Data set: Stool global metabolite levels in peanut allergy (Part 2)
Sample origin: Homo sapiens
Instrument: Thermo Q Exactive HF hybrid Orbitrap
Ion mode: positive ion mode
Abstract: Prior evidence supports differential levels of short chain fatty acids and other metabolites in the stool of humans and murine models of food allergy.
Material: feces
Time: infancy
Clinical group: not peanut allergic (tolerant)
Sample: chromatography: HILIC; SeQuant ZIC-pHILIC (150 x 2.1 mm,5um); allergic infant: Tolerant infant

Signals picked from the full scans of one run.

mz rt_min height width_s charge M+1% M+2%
208.1183 8.01 1.5e5 29 - - -
107.8832 8.01 1.5e5 14 - - -
86.3646 8.01 1.5e5 15 - - -
131.7428 8.01 1.4e5 24 - - -
90.0921 8.01 1.1e5 11 - - -
96.2275 8.01 8.8e4 19 - - -
211.0679 8.04 1.9e5 10 - - -
86.0827 8.04 1.9e5 8 - - -
132.0475 8.04 1.6e5 14 - - -
266.1008 8.04 1.5e5 11 - - -
257.1483 8.06 4.9e5 13 - - -
117.8061 8.06 4.5e5 15 - - -
69.0707 8.06 3.8e5 14 - - -
211.0700 8.06 2.8e5 16 - - -
112.0293 8.06 2.7e5 15 - - -
302.1202 8.06 2.3e5 8 - - -
178.0538 8.06 2.1e5 11 - - -
149.0921 8.06 2.0e5 13 - - -
118.4874 8.06 2.0e5 16 - - -
112.0719 8.06 1.9e5 6 - - -
367.1519 8.06 1.9e5 10 - - -
217.0671 8.06 1.8e5 14 - - -
175.1075 8.06 1.7e5 20 - - -
176.1029 8.06 9.8e4 29 - - -
172.0608 8.06 9.2e4 22 - - -
262.1295 8.06 8.8e4 22 - - -
257.1458 8.09 4.7e5 18 - - -
252.0884 8.09 3.3e5 16 - - -
236.1680 8.09 2.1e5 13 - - -
127.0730 8.09 2.0e5 10 - - -
217.0694 8.09 1.7e5 10 - - -
260.1396 8.09 9.3e4 19 - - -
117.7831 8.12 5.6e5 13 3 38 -
118.3914 8.12 4.7e5 21 - - -
252.0911 8.12 4.1e5 15 - - -
118.3682 8.12 3.4e5 19 - - -
300.3381 8.12 2.6e5 17 - - -
236.1830 8.12 2.5e5 8 - - -
336.1762 8.12 1.8e5 8 - - -
281.1408 8.12 1.1e5 22 - - -
77.8152 8.12 8.8e4 15 - - -
174.1230 8.12 8.8e4 10 - - -
118.0406 8.14 6.6e5 11 - - -
140.0685 8.14 5.0e5 15 - - -
292.1484 8.14 2.5e5 7 - - -
118.0736 8.17 6.4e5 5 - - -
187.1080 8.17 4.3e5 16 - - -
268.1052 8.17 4.2e5 16 - - -
248.1478 8.17 3.4e5 18 - - -
203.1029 8.17 2.8e5 18 - - -
190.1077 8.17 2.3e5 26 - - -
118.1794 8.17 2.1e5 8 - - -
163.1332 8.17 2.0e5 10 - - -
117.9979 8.17 1.4e5 13 - - -
163.0963 8.17 1.1e5 16 - - -
292.1510 8.20 2.6e5 10 - - -
227.0648 8.20 2.4e5 11 - - -
117.6878 8.20 1.9e5 10 - - -
150.0251 8.22 7.2e5 18 - - -
121.0400 8.22 5.6e5 16 - - -
258.1069 8.22 5.6e5 15 1 9 -
139.0206 8.22 5.5e5 13 - - -
88.0613 8.22 4.5e5 16 - - -
114.0553 8.22 3.3e5 14 - - -
161.0551 8.22 3.3e5 16 - - -
106.0505 8.22 3.3e5 12 - - -
201.0864 8.22 2.4e5 15 - - -
90.0554 8.22 2.1e5 27 - - -
107.8774 8.22 1.4e5 11 - - -
335.1572 8.22 1.3e5 6 - - -
258.1095 8.25 5.1e5 15 1 9 -
321.1750 8.25 3.4e5 13 - - -
248.1503 8.25 3.3e5 14 - - -
174.1123 8.25 2.1e5 13 - - -
135.0280 8.25 1.9e5 12 - - -
93.0453 8.25 1.7e5 12 - - -
227.0625 8.25 1.6e5 13 - - -
151.0581 8.28 5.4e5 13 - - -
139.0804 8.28 5.1e5 11 - - -
268.1025 8.28 5.0e5 18 - - -
155.0690 8.28 4.7e5 9 - - -
227.0780 8.28 4.6e5 23 1 13 -
158.0684 8.28 4.6e5 13 - - -
365.1834 8.28 3.6e5 6 - - -
70.0659 8.28 3.5e5 20 - - -
146.0603 8.28 3.4e5 9 - - -
130.0504 8.28 3.2e5 11 - - -
321.1784 8.28 2.9e5 16 - - -
166.0866 8.28 2.8e5 9 - - -
201.0878 8.28 2.7e5 13 - - -
176.1038 8.28 2.2e5 8 - - -
109.0638 8.28 2.1e5 15 - - -
178.0715 8.28 2.0e5 15 - - -
162.0896 8.28 1.9e5 15 - - -
152.1283 8.28 1.7e5 16 - - -
230.1023 8.28 1.4e5 7 - - -
147.0767 8.28 1.4e5 10 - - -
232.1173 8.28 1.2e5 12 - - -
191.0546 8.30 5.7e5 13 - - -
218.1144 8.30 5.6e5 16 1 10 -
191.0556 8.30 5.4e5 11 - - -
227.0802 8.30 4.9e5 18 1 12 -
139.0794 8.30 3.9e5 18 - - -
365.1797 8.30 3.6e5 13 - - -
456.1464 8.30 3.4e5 21 - - -
409.1851 8.30 3.3e5 15 - - -
138.0840 8.30 3.2e5 6 - - -
217.1172 8.30 3.2e5 28 - - -
184.0715 8.30 3.1e5 6 - - -
140.0476 8.30 2.7e5 10 - - -
159.0924 8.30 2.7e5 7 - - -
144.0810 8.30 2.3e5 6 - - -
228.0990 8.30 2.2e5 18 - - -
146.9807 8.30 2.1e5 14 - - -
90.0557 8.30 1.9e5 30 - - -
311.1201 8.30 1.8e5 13 - - -
206.0945 8.30 1.7e5 9 - - -
151.0560 8.30 1.7e5 16 - - -
255.1436 8.30 1.7e5 14 - - -
149.6229 8.30 1.6e5 7 - - -
343.1571 8.30 1.3e5 15 - - -
192.0872 8.30 1.3e5 16 - - -
257.1115 8.30 1.3e5 9 - - -
95.0610 8.30 1.2e5 15 - - -
143.0341 8.30 1.2e5 6 - - -
150.0924 8.32 6.3e5 13 - - -
218.1124 8.32 5.1e5 15 1 11 -
150.0262 8.32 4.9e5 13 - - -
213.0975 8.32 2.8e5 21 - - -
174.1133 8.32 2.7e5 16 - - -
144.1023 8.32 2.7e5 7 - - -
255.1462 8.32 1.6e5 11 - - -
289.1407 8.32 1.6e5 19 - - -
86.0608 8.32 1.4e5 10 - - -
90.0920 8.32 1.4e5 37 - - -
166.1076 8.32 1.1e5 10 - - -
120.0658 8.32 1.1e5 8 - - -
184.0610 8.35 4.8e5 13 - - -
456.1410 8.35 3.4e5 21 1 40 -
155.0694 8.35 3.2e5 6 - - -
170.0817 8.35 2.8e5 15 - - -
228.0966 8.35 2.4e5 16 - - -
154.0727 8.35 2.1e5 16 - - -
191.1020 8.35 2.0e5 10 - - -
134.0356 8.35 1.8e5 8 - - -
100.0763 8.35 1.7e5 15 - - -
347.0931 8.35 1.7e5 18 - - -
225.0849 8.35 1.5e5 15 - - -
271.0763 8.35 1.4e5 7 - - -
190.1083 8.35 1.3e5 7 - - -
236.1140 8.35 1.2e5 18 - - -
226.0169 8.35 9.7e4 12 - - -
184.0723 8.37 3.5e5 16 - - -
205.0439 8.37 3.2e5 18 - - -
146.0605 8.37 3.0e5 11 - - -
409.1889 8.37 2.3e5 7 - - -
108.0484 8.37 1.6e5 15 - - -
128.0711 8.37 1.6e5 15 - - -
234.0886 8.37 1.2e5 7 - - -
129.0662 8.37 1.0e5 11 - - -
170.9704 8.37 9.7e4 12 - - -
289.1373 8.39 2.4e5 9 - - -
138.1136 8.39 2.0e5 18 - - -
114.0555 8.39 2.0e5 7 - - -
138.0832 8.42 6.1e5 7 - - -
157.0258 8.42 2.7e5 11 - - -
163.1330 8.42 2.2e5 11 - - -
138.0389 8.42 2.2e5 9 - - -
174.0588 8.42 1.7e5 16 - - -
132.0812 8.42 1.6e5 6 - - -
138.5617 8.42 1.3e5 12 - - -
382.1843 8.42 1.2e5 11 - - -
371.1463 8.42 1.1e5 9 - - -
426.1901 8.42 1.1e5 13 - - -
236.1119 8.42 1.1e5 15 - - -
97.9918 8.42 9.5e4 15 - - -
414.1401 8.42 9.5e4 8 - - -
242.1568 8.42 9.2e4 11 - - -
164.0671 8.42 9.1e4 13 - - -
101.0716 8.42 8.7e4 4 - - -
135.1020 8.44 6.6e5 38 - - -
146.9808 8.44 2.2e5 26 - - -
159.0916 8.44 2.2e5 11 - - -
426.1844 8.44 2.0e5 18 - - -
152.1287 8.44 1.9e5 19 - - -
171.1493 8.44 1.9e5 14 - - -
214.1256 8.44 1.9e5 27 - - -
74.0972 8.44 1.7e5 55 - - -
158.0582 8.44 1.7e5 13 - - -
126.0554 8.44 1.6e5 13 - - -
144.0812 8.44 1.4e5 11 - - -
333.1602 8.44 1.4e5 9 - - -
217.0829 8.44 1.3e5 12 - - -
458.1576 8.44 1.2e5 15 - - -
173.0434 8.44 1.2e5 16 - - -
338.3418 8.44 1.1e5 9 - - -
160.1084 8.44 1.1e5 6 - - -
260.0739 8.44 1.0e5 11 - - -
308.1325 8.44 9.8e4 9 - - -
123.0409 8.44 9.6e4 11 - - -
